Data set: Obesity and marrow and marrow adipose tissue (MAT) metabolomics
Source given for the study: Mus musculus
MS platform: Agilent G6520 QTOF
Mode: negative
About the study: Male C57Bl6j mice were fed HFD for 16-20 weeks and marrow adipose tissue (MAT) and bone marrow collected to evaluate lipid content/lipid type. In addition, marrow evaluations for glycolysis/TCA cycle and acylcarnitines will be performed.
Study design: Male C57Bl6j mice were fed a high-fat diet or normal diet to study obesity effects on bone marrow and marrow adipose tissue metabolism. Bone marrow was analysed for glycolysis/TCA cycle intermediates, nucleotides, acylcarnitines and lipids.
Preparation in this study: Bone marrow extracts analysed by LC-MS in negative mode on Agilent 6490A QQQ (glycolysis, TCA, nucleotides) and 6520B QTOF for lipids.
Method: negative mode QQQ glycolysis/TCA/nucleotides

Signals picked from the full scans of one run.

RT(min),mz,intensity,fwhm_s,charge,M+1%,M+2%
5.43,242.178,8.5e3,9,1,17,-
5.56,292.894,2.5e3,274,-,-,-
5.56,143.073,2.3e3,8,-,-,-
5.58,272.886,3.0e3,164,-,-,-
5.59,176.047,2.7e3,238,-,-,-
5.78,175.045,2.1e4,551,-,-,-
5.79,207.071,1.2e4,463,-,-,-
5.79,194.907,4.1e3,250,-,-,-
5.86,121.031,8.7e3,7,1,8,-
5.93,129.057,2.7e3,8,-,-,-
6.13,327.019,2.1e3,34,-,-,-
6.18,227.105,3.7e3,11,1,15,-
6.51,134.896,8.4e3,497,-,-,-
6.52,336.901,3.9e3,80,-,-,-
6.54,621.324,8.3e3,36,-,-,-
6.54,312.910,4.8e3,35,1,25,52
6.54,261.059,4.0e3,309,-,-,-
6.54,623.323,3.4e3,27,1,38,-
6.56,330.922,3.0e3,26,1,27,42
6.56,356.998,2.2e3,36,-,-,-
6.57,258.923,5.3e3,38,-,-,-
6.57,136.893,3.5e3,441,-,-,-
6.59,622.327,3.1e3,40,-,-,-
6.59,209.936,2.6e3,176,-,-,-
7.50,437.090,1.1e4,16,1,22,-
7.62,128.036,7.3e3,18,1,8,-
8.36,101.026,2.6e3,33,-,-,-
8.55,163.026,5.9e3,32,-,-,-
8.99,233.002,2.2e3,39,-,-,-
9.29,92.929,2.3e3,135,-,-,-
9.33,141.018,4.4e3,138,-,-,-
9.84,112.016,5.8e3,12,-,-,-
10.60,248.046,3.2e3,262,-,-,-
10.65,339.037,4.0e3,442,-,-,-
10.67,195.047,2.3e3,22,-,-,-
10.90,276.052,2.5e3,109,-,-,-
10.98,316.066,2.7e3,225,-,-,-
11.08,347.091,2.6e3,186,-,-,-
11.17,327.021,3.9e3,299,-,-,-
11.20,345.092,6.3e3,250,-,-,-
